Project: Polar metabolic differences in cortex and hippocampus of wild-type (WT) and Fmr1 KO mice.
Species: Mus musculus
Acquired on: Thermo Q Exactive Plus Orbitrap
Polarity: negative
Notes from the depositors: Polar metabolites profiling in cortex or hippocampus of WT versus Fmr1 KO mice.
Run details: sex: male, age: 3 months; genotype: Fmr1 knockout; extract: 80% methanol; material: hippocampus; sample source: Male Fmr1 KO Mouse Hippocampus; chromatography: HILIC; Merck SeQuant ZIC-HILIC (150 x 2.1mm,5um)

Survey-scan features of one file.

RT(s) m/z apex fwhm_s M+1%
537 536.096 1.1e5 17 -
537 72.008 1.1e5 7 -
537 129.055 9.0e4 8 -
537 250.093 8.2e4 4 -
537 228.064 7.2e4 13 -
537 412.079 4.8e4 4 -
538 558.019 6.4e4 21 -
538 558.028 5.3e4 21 -
538 411.078 5.1e4 13 -
539 130.055 2.0e5 10 -
539 176.040 8.7e4 10 -
539 330.064 6.2e4 23 -
539 468.129 5.2e4 21 -
539 291.084 5.0e4 14 -
539 364.128 3.8e4 4 -
540 371.071 3.1e5 16 -
540 334.126 1.6e5 16 25
540 478.090 1.3e5 17 -
540 335.003 1.1e5 14 -
540 343.091 1.0e5 15 -
540 371.059 6.4e4 6 -
540 270.252 5.3e4 4 -
540 296.021 4.4e4 4 -
540 609.085 6.5e4 30 23
542 230.015 1.4e5 23 -
542 662.149 1.1e5 14 -
542 301.053 1.1e5 16 -
542 174.079 1.0e5 10 -
542 174.069 1.0e5 8 -
542 131.047 6.6e4 6 -
542 413.081 4.9e4 11 -
542 448.993 4.7e4 26 -
542 89.036 4.5e4 8 -
542 336.999 4.5e4 20 -
542 302.055 4.3e4 14 -
542 344.066 4.1e4 6 -
542 247.039 1.6e5 16 -
542 595.043 5.2e4 17 -
542 372.074 3.8e4 16 -
543 240.118 2.8e5 17 4
543 132.054 2.6e5 18 -
543 131.034 1.9e5 17 -
543 301.065 1.5e5 15 -
543 179.988 1.3e5 187 -
543 634.153 1.2e5 14 30
543 212.962 9.4e4 14 -
543 96.008 8.6e4 13 -
543 308.099 6.1e4 14 -
543 240.112 5.4e4 11 -
543 272.054 4.1e4 17 -
543 252.018 4.1e4 7 -
543 480.184 3.8e4 14 -
543 387.045 3.5e4 16 -
543 580.047 6.1e4 16 -
544 123.044 2.4e5 377 -
544 132.034 2.1e5 18 -
544 329.060 1.8e5 16 -
544 160.060 1.4e5 18 -
544 159.065 1.1e5 146 -
544 161.045 9.4e4 14 -
544 174.008 8.7e4 6 -
544 401.025 7.7e4 14 -
544 164.071 7.3e4 45 -
544 131.980 6.7e4 13 -
544 231.016 5.1e4 13 -
544 261.038 5.0e4 19 -
544 290.088 4.9e4 13 -
544 449.989 3.7e4 16 -
544 494.047 3.4e4 23 -
544 311.223 3.4e4 4 -
544 290.099 3.0e4 9 -
545 329.048 3.6e4 16 -
546 580.123 1.9e5 19 -
546 131.081 1.7e5 21 -
546 553.048 9.7e4 14 -
546 290.968 8.2e4 26 -
546 343.020 7.4e4 15 -
546 623.054 6.6e4 11 -
546 322.983 6.2e4 18 -
546 370.055 3.4e4 10 -
546 448.043 3.2e4 20 -
546 636.043 3.0e4 11 -
546 408.011 3.0e4 21 -
546 504.000 1.6e5 16 21
546 447.991 1.5e5 23 -
546 536.139 6.2e4 18 -
547 211.001 2.7e5 17 -
547 504.078 1.0e5 14 22
547 404.060 8.0e4 17 -
547 142.050 7.3e4 14 -
547 306.989 6.3e4 15 -
547 122.033 6.2e4 7 -
547 498.077 5.0e4 20 -
547 220.146 4.6e4 18 -
547 254.034 4.0e4 4 -
547 462.102 3.7e4 11 -
547 354.027 3.1e4 18 -
547 466.002 9.0e4 21 -
547 270.968 3.9e4 20 -
549 495.043 1.6e5 13 15
549 133.026 1.2e5 13 -
549 248.984 9.2e4 11 -
549 224.023 9.0e4 14 -
549 80.964 8.8e4 9 -
549 120.056 6.4e4 6 -
549 459.032 4.3e4 11 -
549 79.956 3.8e4 7 -
549 326.961 3.8e4 14 -
549 620.138 1.8e5 13 20
549 448.005 7.2e4 18 -
549 449.070 5.3e4 17 -
549 581.028 5.0e4 16 33
549 416.027 4.0e4 21 -
550 132.035 2.3e5 10 -
550 445.052 2.2e5 10 10
550 303.036 8.8e4 16 32
550 273.026 5.4e4 19 -
550 581.125 4.4e4 21 -
550 342.008 3.8e4 7 -
550 125.096 3.4e4 9 -
550 233.191 3.2e4 26 -
550 320.988 1.3e5 18 -
550 606.023 4.5e4 17 -
551 154.011 3.0e5 17 -
551 186.040 2.2e5 17 -
551 503.058 1.7e5 14 19
551 205.960 1.1e5 23 -
551 145.050 7.0e4 9 -
551 304.044 6.9e4 13 -
551 187.987 5.8e4 11 -
551 581.043 5.1e4 8 -
551 382.550 3.2e4 13 -
551 382.961 3.0e4 10 -
552 341.004 2.6e5 11 -
553 209.012 6.3e4 10 -
553 466.982 5.2e4 13 -
553 684.052 4.5e4 16 -
553 169.985 3.8e4 10 -
553 382.996 3.5e4 19 -
553 268.086 3.4e4 11 -
553 204.051 3.2e4 6 -
553 294.006 3.2e4 16 -
553 364.950 3.2e4 13 -
553 458.977 3.1e4 24 -
553 547.084 1.8e5 14 18
553 400.971 7.1e4 11 -
553 287.038 6.9e4 11 21
553 477.078 5.1e4 24 -
553 428.056 4.0e4 14 -
553 618.086 3.5e4 23 -
553 533.068 3.1e4 19 -
554 287.050 2.8e5 10 -
554 302.028 1.4e5 9 -
554 494.031 1.4e5 16 -
554 401.006 1.2e5 17 17
554 429.059 1.1e5 14 21
554 564.133 7.5e4 16 24
554 630.112 5.7e4 23 26
554 280.023 5.5e4 9 -
554 207.955 4.9e4 16 -
554 548.150 4.0e4 13 -
554 149.060 3.9e4 10 -
554 596.021 3.9e4 13 -
554 241.012 3.6e4 20 -
554 122.024 3.3e4 19 -
554 474.147 3.1e4 11 -
554 313.044 3.0e4 19 -
556 121.028 3.3e5 12 -
556 275.042 1.6e5 19 -
556 230.022 1.2e5 17 -
556 74.992 1.1e5 29 -
556 80.964 8.4e4 7 -
556 461.047 7.7e4 13 -
556 210.028 6.7e4 17 -
556 273.054 5.7e4 16 -
556 384.912 4.9e4 16 -
556 511.037 4.5e4 14 -
556 256.094 3.8e4 21 -
556 186.114 3.6e4 26 -
556 628.057 8.8e4 17 -
556 247.049 5.7e4 15 -
556 478.984 4.7e4 17 -
556 478.049 3.9e4 10 23
557 302.534 3.1e5 17 -
557 324.945 2.6e5 17 -
557 132.056 1.7e5 10 -
557 90.008 1.3e5 59 -
557 552.994 1.2e5 13 23
557 460.086 1.2e5 20 -
557 341.109 1.1e5 16 17
557 121.051 8.7e4 7 -
557 163.061 8.2e4 9 -
557 111.019 8.1e4 27 -
557 444.103 8.0e4 13 -
557 149.033 7.4e4 16 -
557 133.051 6.9e4 7 -
557 511.107 6.8e4 14 -
557 402.923 5.8e4 16 -
557 110.999 4.2e4 9 -
557 198.954 3.8e4 16 -
